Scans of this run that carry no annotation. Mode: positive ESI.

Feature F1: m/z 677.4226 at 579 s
strong (>30%): 677.420
medium (5-30%): 86.097 115.143 117.093 140.958 150.064 205.093 215.000 219.170 227.200 233.174 279.145 283.275 292.307 315.233 387.342 495.268 505.279 506.294 534.430 547.287 548.315 551.331 560.390 562.410 565.301 565.346 587.591 607.390 617.394 618.421 663.456 674.478 674.536 675.456 675.546

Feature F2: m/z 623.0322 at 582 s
strong (>30%): 264.268 265.266 333.955 393.967 477.992 540.009 558.009 623.031
medium (5-30%): 89.059 101.099 107.061 115.075 117.091 123.084 157.124 166.102 167.120 175.129 202.109 234.150 239.276 251.181 252.274 280.156 282.278 317.181 400.770 413.973 430.289 457.982 472.321 476.000 538.008 541.011 619.373 621.401

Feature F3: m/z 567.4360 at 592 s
strong (>30%): 202.124 248.129 249.130 266.139
medium (5-30%): 97.027 98.987 138.825 148.122 156.077 158.918 161.098 163.072 174.127 175.112 185.893 193.122 195.022 203.123 203.235 204.135 220.137 221.119 230.118 233.132 243.001 267.141 282.282 283.287 299.315 300.302 309.327 310.310 311.312 312.323 350.703 460.270

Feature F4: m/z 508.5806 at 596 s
strong (>30%): 256.261 508.576
medium (5-30%): 84.080 99.114 102.091 110.066 118.084 123.115 125.075 152.030 180.101 196.137 221.132 246.815 254.257 257.276 263.250 268.078 282.282 282.316 284.298 284.324 285.303 321.117 336.802 391.268 396.424 409.363 429.283 446.877 447.357 465.528 466.318 472.515 505.304 505.349

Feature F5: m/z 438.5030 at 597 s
strong (>30%): 438.504
medium (5-30%): 86.103 98.072 105.069 109.104 122.059 133.098 140.072 175.145 186.224 198.217 214.254 227.197 228.235 234.932 252.247 267.177 268.912 270.328 282.272 345.056 347.749 357.142 378.327 380.887 405.359 436.239

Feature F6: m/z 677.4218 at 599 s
strong (>30%): 338.340 677.420
medium (5-30%): 60.924 81.033 93.068 108.083 111.086 114.091 115.098 122.107 128.110 170.157 182.073 191.186 198.225 203.137 217.086 233.089 239.103 244.146 249.100 249.144 252.099 269.156 279.089 281.285 297.102 321.315 403.261 431.238 549.316 552.321 561.344 617.400 674.478 675.459

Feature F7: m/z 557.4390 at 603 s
strong (>30%): 557.439
medium (5-30%): 101.079 133.086 167.084 185.111 191.177 201.070 210.082 223.090 231.112 231.175 242.283 244.102 254.132 265.160 269.244 302.210 311.297 389.223 390.683 393.198 399.249 400.281 400.356 404.943 420.959 436.384 457.296 458.284 498.539 515.316 554.575 555.343 555.421 555.577 555.835

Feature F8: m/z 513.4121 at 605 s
strong (>30%): 513.413
medium (5-30%): 254.282 469.312
weak (<5%): 89.062 129.018 139.074 205.865 257.270 283.275 286.318 303.303 308.808 323.275 334.704 377.157 387.217 388.227 402.232 408.777 457.291 458.530 463.061 469.354 472.663 479.380 485.480 501.042 510.555 510.585 511.336 511.578

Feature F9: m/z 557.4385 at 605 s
strong (>30%): 557.437
medium (5-30%): 95.087 124.112 184.128 193.051 213.156 239.076 270.283 283.038 283.282 330.123 331.320 428.230 443.246 458.398 512.394 515.007 536.331 550.524 551.873 552.999 554.561 555.357 555.576
weak (<5%): 165.091 514.425 539.281 555.422

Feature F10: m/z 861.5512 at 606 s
strong (>30%): 415.175 471.240 527.301 528.304
medium (5-30%): 149.061 267.130 416.178 417.184 472.239 473.250 529.307 563.225 564.227 565.229 581.239 582.242 583.243 583.360 584.242 619.288 620.292 621.291 637.303 675.351 676.350 693.361 731.424 749.414 787.471
weak (<5%): 137.086 150.064 268.133 470.103 584.385 638.306 694.371

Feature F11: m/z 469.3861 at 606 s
strong (>30%): 466.533 469.388
medium (5-30%): 467.539
weak (<5%): 122.105 137.133 202.103 214.251 225.072 226.257 227.209 240.239 255.252 258.017 270.243 277.116 284.267 288.262 342.153 367.377 369.349 370.274 384.375 386.369 402.699 409.400 412.293 422.654 425.298 428.382 446.827 450.503 464.161 464.710 466.099 467.364

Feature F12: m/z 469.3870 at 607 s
strong (>30%): 466.533 469.386
medium (5-30%): 255.254 270.242 467.536
weak (<5%): 86.104 97.006 101.115 121.103 137.139 204.777 205.175 214.260 231.254 242.285 254.243 254.284 271.251 285.266 285.961 286.173 286.291 288.258 299.173 311.291 316.286 370.350 380.421 387.667 398.021 419.219 427.346 446.697 466.253 466.962 467.464

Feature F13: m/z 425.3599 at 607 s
strong (>30%): 425.361
medium (5-30%): 87.044 102.093 106.088 147.011 151.149 160.033 222.067 284.330 305.123 314.295 380.418 388.752 421.069
weak (<5%): 107.083 146.106 150.032 163.077 164.079 177.131 201.194 256.257 257.228 263.231 276.118 291.046 309.220 310.326 365.394 385.229 391.198 406.300 422.224

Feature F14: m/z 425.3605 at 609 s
strong (>30%): 425.360
medium (5-30%): 184.074 184.897 277.103
weak (<5%): 120.083 128.107 149.137 175.010 177.165 198.897 208.216 211.227 272.024 273.255 286.190 309.283 310.280 328.798 339.232 352.764 366.074 369.119 402.706 417.361 421.918 423.324

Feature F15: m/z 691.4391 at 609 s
strong (>30%): 251.091 691.437
medium (5-30%): 96.096 117.090 158.127 159.864 184.072 205.086 207.145 223.094 226.948 236.131 239.226 252.099 269.104 270.112 325.164 378.075 448.286 519.298 519.382 539.594 551.498 551.839 579.312 579.324 580.316 610.457 629.461 631.422 632.417 688.473 689.442 689.484 689.610 689.679

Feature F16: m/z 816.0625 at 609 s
strong (>30%): 184.073 796.665
medium (5-30%): 117.093 118.094 171.091 185.081 186.086 186.120 187.134 217.176 229.146 233.178 242.193 243.150 244.164 255.161 264.273 273.186 291.966 292.217 302.200 331.227 425.342 537.532 604.604 616.600 617.617 634.613 643.402 667.411 757.480 812.611 813.596 813.631 814.537 816.068

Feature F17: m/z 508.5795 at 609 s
strong (>30%): 508.577
medium (5-30%): 109.102 135.098 151.100 161.136 167.066 194.154 205.084 235.118 239.241 242.292 252.746 254.284 256.265 256.305 257.266 264.277 282.313 283.285 284.298 284.334 285.182 285.285 286.311 324.151 381.329 391.036 440.233 456.429 491.199 492.548 493.461 504.469 505.340 505.380 506.542

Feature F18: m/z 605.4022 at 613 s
strong (>30%): 605.400
medium (5-30%): 179.070 189.059 200.124 207.061 215.131 225.077 226.078 233.129 252.270 322.163 348.247 433.250 493.274 493.327 494.283 495.267 496.293 545.372 551.326 552.322 595.718 602.438 603.408
weak (<5%): 141.125 161.101 175.074 192.069 224.759 264.216 282.156 322.200 447.336 491.164 557.491 603.796

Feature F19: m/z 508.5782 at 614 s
strong (>30%): 508.581
medium (5-30%): 59.010 115.072 123.045 149.140 159.892 186.154 202.103 212.251 255.233 256.265 257.264 265.173 267.060 283.208 283.270 283.339 284.292 288.316 334.304 335.239 338.292 340.354 361.797 363.262 371.162 395.245 396.240 415.784 431.486 439.458 447.344 492.558 505.357 506.453 506.892

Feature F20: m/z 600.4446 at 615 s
strong (>30%): 225.076
medium (5-30%): 113.130 133.063 135.048 151.078 161.061 179.069 197.083 207.066 226.081 264.123 267.086 281.137 282.139 283.148 490.310
weak (<5%): 105.081 109.102 111.959 118.159 133.088 137.063 138.061 147.912 180.074 190.143 210.145 225.119 238.151 249.113 265.070 265.160 275.197 280.319 411.272 545.370

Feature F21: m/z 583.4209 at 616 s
strong (>30%): 207.066 225.076
medium (5-30%): 89.059 89.897 117.068 133.065 134.061 135.043 151.084 152.080 161.062 177.073 179.070 180.074 189.054 197.087 226.084 227.079 235.126 236.135 243.088 264.127 283.264 284.287 313.303 352.242 375.175 511.400 523.594 524.610 527.474 536.543 539.447 540.325 559.379 581.388

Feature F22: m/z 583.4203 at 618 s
strong (>30%): 207.066 225.076
medium (5-30%): 95.089 107.050 108.059 133.065 135.046 137.056 151.080 161.062 163.072 165.053 177.089 179.068 189.054 190.124 191.103 198.077 201.071 208.067 226.079 229.125 243.082 252.169 264.135 281.132 286.295 322.297 342.359 343.961 441.290 468.411 538.654 542.304 548.036 581.389

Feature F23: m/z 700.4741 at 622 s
strong (>30%): 184.074 700.479
medium (5-30%): 175.132 265.110 274.149 302.138 320.151 528.325 588.344 640.452 641.464 698.448
weak (<5%): 95.110 132.098 139.968 167.051 167.070 205.204 230.988 233.174 256.131 267.086 285.286 292.150 318.160 319.252 322.153 327.337 377.218 387.194 417.244 505.036 581.022 598.376 689.739 698.966

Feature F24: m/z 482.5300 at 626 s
strong (>30%): 480.510 480.551 482.528
medium (5-30%): 102.095 107.088 125.026 201.161 226.253 228.187 228.231 239.005 240.276 254.289 255.231 256.264 256.299 258.288 259.285 259.805 269.340 270.247 280.299 285.156 286.302 294.237 297.342 336.358 360.947 408.794 436.481 441.280 441.305 455.407 464.512 464.539 480.328

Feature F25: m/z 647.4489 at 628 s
strong (>30%): 647.446
medium (5-30%): 198.007 226.775 242.286 243.951 245.306 250.190 251.100 255.119 262.257 263.256 264.268 265.279 265.873 279.086 282.278 310.319 311.301 312.073 424.208 449.129 517.406 535.322 587.546 588.559 609.285 615.329 644.609 645.394 645.488
weak (<5%): 272.254 380.387 391.230 405.171 423.182 502.320

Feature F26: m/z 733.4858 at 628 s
strong (>30%): 184.074 733.485
medium (5-30%): 86.101 87.046 104.108 185.080 187.123 191.167 222.159 277.282 280.090 561.333 571.043 617.501 673.469 674.467 730.537 731.552
weak (<5%): 47.071 99.081 124.998 186.081 217.091 277.213 297.097 339.277 366.242 427.252 488.248 546.339 559.511 589.529 604.461 615.458 622.431 697.404

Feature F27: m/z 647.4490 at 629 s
strong (>30%): 647.451
medium (5-30%): 104.044 123.040 264.269 282.278 283.279 405.224 418.248 517.304 518.312 535.324 536.326
weak (<5%): 81.067 174.044 237.045 256.926 262.812 279.076 288.114 317.082 346.265 404.904 412.992 447.391 448.423 515.214 531.352 536.384 540.357 556.543 587.535 622.504 629.607 632.713 640.205 645.535

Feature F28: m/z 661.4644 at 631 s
strong (>30%): 661.464
medium (5-30%): 81.085 109.102 124.090 137.060 137.098 155.111 157.121 175.126 195.101 208.888 237.226 239.242 242.301 261.174 264.267 364.168 383.238 385.217 385.256 405.223 406.228 419.224 446.361 467.367 487.409 489.353 490.363 493.214 523.475 551.349 591.494 607.317 646.652 659.470 659.588

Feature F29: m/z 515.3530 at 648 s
strong (>30%): 515.353
medium (5-30%): 109.104 116.072 163.026 163.145 172.866 176.064 249.181 256.272 257.260 258.163 261.100 283.254 284.270 294.215 302.974 305.978 307.799 310.301 312.181 313.267 336.803 351.205 354.813 357.217 363.797 379.789 381.803 428.793 466.334 470.434 471.806 472.290 477.330 507.957 513.329

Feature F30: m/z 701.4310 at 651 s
strong (>30%): 184.074 701.428
medium (5-30%): 117.094 125.001 137.056 145.089 148.095 159.061 185.070 242.837 252.093 269.182 336.196 360.207 372.258 389.277 405.836 414.115 416.225 417.244 418.243 551.499 559.021 576.537 589.312 605.565 606.564 635.481 641.507 647.372 677.008 680.447 683.395 698.461 698.937 699.063

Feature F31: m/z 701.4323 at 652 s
strong (>30%): 184.075 701.428
medium (5-30%): 117.094 139.079 157.104 172.898 175.132 185.075 203.128 206.142 221.099 243.941 255.158 258.160 264.271 273.098 277.236 302.117 311.312 326.773 348.180 460.708 530.510 539.993 550.319 565.475 578.520 589.304 604.461 605.545 641.517 646.387 698.441 698.970 699.097 699.627

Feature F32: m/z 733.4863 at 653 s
strong (>30%): 184.075 733.488
medium (5-30%): 167.069 185.085 207.100 237.077 257.108 279.089 280.100 286.308 297.096 353.157 449.218 562.353 563.463 620.522 621.364 673.464 674.466 675.485 730.538 731.533
weak (<5%): 90.078 117.090 188.046 196.104 208.110 218.918 261.073 313.117 317.157 476.296 564.984 618.400 622.379 730.917

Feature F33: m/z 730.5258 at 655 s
strong (>30%): 184.074 203.128 279.088 297.102 353.163 561.340 727.978 728.502 730.521
medium (5-30%): 125.068 128.038 171.088 207.099 209.081 219.937 228.091 233.084 235.098 242.277 251.097 261.168 262.185 269.105 333.092 354.171 428.366 497.347 525.280 589.523 606.564 621.357 644.948 668.708 673.461 674.475 727.508

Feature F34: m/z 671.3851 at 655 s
strong (>30%): 671.383
medium (5-30%): 87.048 117.097 142.074 143.007 161.146 174.047 184.892 233.928 249.166 279.103 280.095 282.276 283.303 291.203 299.301 319.214 353.109 359.242 382.776 389.208 423.378 443.992 450.234 466.289 479.303 517.352 553.430 560.415 561.331 576.457 587.737 615.527 668.410 668.606 668.713

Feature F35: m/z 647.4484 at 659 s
strong (>30%): 647.450
medium (5-30%): 109.102 122.970 125.068 151.042 153.135 173.133 188.106 190.122 193.046 211.057 212.072 229.078 230.077 261.178 264.271 265.274 276.174 286.142 294.138 304.162 318.181 322.164 360.216 363.166 407.231 490.358 496.531 521.033 535.320 537.367 587.434 589.428 610.609 645.543 645.679

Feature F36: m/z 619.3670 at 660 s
strong (>30%): 540.005 619.360
medium (5-30%): 87.044 97.936 141.085 157.141 261.740 264.200 264.271 265.267 268.928 290.921 303.203 305.019 307.252 308.969 331.939 336.944 395.970 416.960 427.342 441.223 443.342 455.979 476.018 490.301 508.330 538.294 558.027 558.998 583.974 615.620 616.419 616.584 617.406 617.530

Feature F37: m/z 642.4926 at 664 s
strong (>30%): 163.076 253.071 309.136
medium (5-30%): 52.927 83.010 123.080 124.079 133.094 139.076 167.071 167.941 169.071 181.052 181.086 181.896 182.054 191.068 207.063 207.096 209.084 213.076 225.070 229.068 235.061 255.085 265.270 271.088 309.189 383.219 426.783 535.327 544.181 587.553 591.409 639.416 640.391

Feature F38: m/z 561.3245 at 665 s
strong (>30%): 559.380 559.518 561.323
medium (5-30%): 90.977 140.048 149.082 158.961 169.095 187.159 190.900 242.283 264.267 282.271 284.293 291.240 293.292 309.336 310.301 313.310 316.980 325.168 327.333 329.163 395.262 441.423 458.994 470.319 490.226 515.321 516.319 522.413 544.422 555.184 558.228 559.623

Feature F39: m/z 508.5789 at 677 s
strong (>30%): 508.583
medium (5-30%): 136.036 137.079 137.128 175.026 188.878 203.082 212.239 213.797 217.895 218.882 218.917 232.073 242.291 255.058 256.260 256.301 264.266 270.322 282.315 284.294 298.314 308.326 334.100 373.159 397.434 421.232 451.220 461.278 465.408 469.353 473.224 492.559 493.982 505.554 506.338

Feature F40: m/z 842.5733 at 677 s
strong (>30%): 842.570
medium (5-30%): 87.044 143.071 175.129 203.129 204.131 205.044 206.916 233.173 245.997 258.169 261.168 269.104 273.182 277.132 282.145 300.161 320.213 341.193 346.169 364.987 395.273 438.287 441.936 475.189 510.954 535.345 588.685 597.490 605.129 641.543 781.558 782.548 784.625 784.686 795.531

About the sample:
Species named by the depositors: Homo sapiens
MS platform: maXis
Study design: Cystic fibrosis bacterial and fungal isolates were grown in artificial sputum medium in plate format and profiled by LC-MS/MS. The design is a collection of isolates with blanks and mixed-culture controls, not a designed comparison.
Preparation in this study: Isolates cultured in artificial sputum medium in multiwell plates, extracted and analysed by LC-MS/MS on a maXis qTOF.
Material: culture
Medium: artificial sputum medium
Dataset: CF Strains ASM Media
Accession: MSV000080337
